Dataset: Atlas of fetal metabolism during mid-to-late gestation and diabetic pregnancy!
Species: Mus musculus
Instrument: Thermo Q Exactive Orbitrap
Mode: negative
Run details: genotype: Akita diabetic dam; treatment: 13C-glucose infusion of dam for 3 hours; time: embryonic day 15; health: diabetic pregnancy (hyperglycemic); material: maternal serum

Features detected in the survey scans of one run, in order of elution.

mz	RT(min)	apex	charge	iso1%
100.9734	16.59	5.2e5	-	-
244.9045	16.64	1.9e7	1	2
310.8762	16.64	1.2e7	1	4
432.8136	16.64	3.9e6	1	5
288.8944	16.64	3.3e6	1	4
140.9379	16.64	1.7e6	-	-
472.8060	16.64	1.3e6	-	-
187.9328	16.64	1.2e6	-	-
538.7773	16.64	9.5e5	-	-
516.7954	16.64	6.9e5	-	-
328.8866	16.64	6.3e5	-	-
372.8762	16.64	5.9e5	-	-
293.8974	16.64	5.7e5	-	-
253.9048	16.64	5.6e5	-	-
204.9119	16.70	3.9e7	1	2
72.9682	16.70	1.1e7	-	-
326.8500	16.70	9.0e6	1	3
366.8423	16.70	4.5e6	-	-
222.9224	16.70	1.3e6	-	-
388.8502	16.70	1.1e6	-	-
178.9324	16.70	9.9e5	-	-
488.7798	16.70	9.7e5	-	-
554.7512	16.70	7.9e5	-	-
532.7692	16.70	7.9e5	-	-
410.8320	16.70	7.6e5	-	-
368.8399	16.70	6.4e5	-	-
266.9126	16.70	5.1e5	-	-
344.8604	16.70	5.1e5	-	-
448.7877	16.75	3.1e6	1	5
488.8058	16.75	5.5e5	-	-
160.9478	16.86	2.3e7	1	2
198.9038	16.86	2.0e7	-	-
154.9139	16.86	1.4e7	-	-
276.8524	16.86	1.1e7	1	2
320.8420	16.86	7.9e6	1	3
358.7979	16.86	5.5e6	1	3
336.8160	16.86	4.6e6	-	-
238.8580	16.86	4.3e6	-	-
95.9841	16.86	3.5e6	-	-
398.7900	16.86	2.9e6	1	4
200.9019	16.86	2.9e6	-	-
420.7980	16.86	2.8e6	1	5
282.8864	16.86	2.8e6	1	6
260.9045	16.86	2.3e6	1	4
292.8265	16.86	2.2e6	-	-
480.7353	16.86	2.1e6	1	6
156.9119	16.86	1.8e6	-	-
254.8706	16.86	1.6e6	-	-
436.7717	16.86	1.5e6	-	-
458.7537	16.86	1.5e6	-	-
338.8136	16.86	1.2e6	-	-
414.7640	16.86	1.2e6	-	-
238.8965	16.86	1.1e6	-	-
374.7717	16.86	1.0e6	-	-
172.9244	16.86	1.0e6	-	-
382.8420	16.86	1.0e6	-	-
398.8160	16.86	9.2e5	-	-
504.7797	16.86	8.9e5	-	-
520.7532	16.86	8.7e5	-	-
496.7092	16.86	8.3e5	-	-
580.6912	16.86	8.0e5	-	-
300.8582	16.86	6.5e5	-	-
602.6729	16.86	5.8e5	-	-
542.7354	16.86	5.6e5	-	-
520.7272	16.86	5.1e5	-	-
116.9579	16.91	5.1e7	1	1
220.8859	16.91	4.2e7	1	2
72.9682	16.91	1.3e7	-	-
342.8238	16.91	8.4e6	1	4
139.9739	16.91	4.0e6	-	-
464.7613	16.91	2.8e6	1	6
404.8240	16.91	2.2e6	1	6
442.7797	16.91	2.0e6	1	6
564.7172	16.91	1.1e6	-	-
285.8528	16.91	6.6e5	-	-
360.8345	16.91	6.2e5	-	-
115.9739	16.91	5.1e5	-	-
138.9398	16.97	3.6e7	1	1
182.9298	16.97	2.0e7	1	2
260.8786	16.97	1.6e7	1	2
304.8683	16.97	4.9e6	-	-
156.9504	16.97	4.5e6	-	-
382.8163	16.97	3.6e6	1	5
161.9559	16.97	9.0e5	-	-
586.6991	16.97	6.9e5	-	-
269.8790	16.97	6.7e5	-	-
504.7535	16.97	6.5e5	-	-
306.8661	16.97	6.5e5	-	-
116.9920	16.97	6.4e5	-	-
203.9068	16.97	5.3e5	-	-
200.9404	17.02	6.4e6	1	3
426.8057	17.02	1.3e6	1	7
548.7434	17.02	9.1e5	1	10
570.7251	17.02	7.1e5	-	-
450.7855	17.02	6.4e5	-	-
416.8400	17.08	6.3e5	-	-
100.9840	17.14	2.0e7	-	-
116.9240	17.14	5.8e5	-	-
236.8599	17.42	2.0e7	1	2
72.9682	17.42	1.2e7	-	-
336.8160	17.42	4.8e6	1	4
118.9560	17.42	3.6e6	1	1
298.8602	17.42	3.2e6	-	-
216.9144	17.42	3.0e6	1	3
292.8265	17.42	2.5e6	1	3
74.9663	17.42	9.4e5	-	-
398.8159	17.42	9.1e5	1	7
116.9444	17.42	6.8e5	-	-
72.9682	17.47	1.1e7	-	-
436.7716	17.47	1.5e6	1	6
374.7716	17.47	1.2e6	1	4
116.9919	17.47	5.9e5	-	-
116.9719	17.53	6.6e5	-	-
72.9682	17.64	9.8e6	-	-
94.9790	17.81	1.6e6	-	-
72.9682	17.92	4.3e6	-	-
94.9914	18.40	6.5e5	-	-
94.9791	18.59	1.5e6	-	-
204.9119	18.59	5.8e5	1	2
94.9914	19.49	7.6e5	-	-
94.9914	20.02	7.6e5	-	-
94.9914	21.05	8.0e5	-	-
166.0528	21.10	1.1e6	-	-
166.0528	21.69	1.1e6	-	-
94.9914	21.75	7.9e5	-	-
94.9914	22.33	8.0e5	-	-
94.9790	22.61	1.9e6	-	-
166.0528	22.84	1.5e6	-	-
94.9914	22.90	5.3e5	-	-
172.9564	23.01	7.4e5	-	-
166.0528	23.06	1.7e6	-	-
94.9790	23.28	2.3e6	-	-
166.0527	24.00	1.8e6	-	-
94.9790	25.20	1.8e6	-	-
166.0528	25.32	2.3e6	-	-
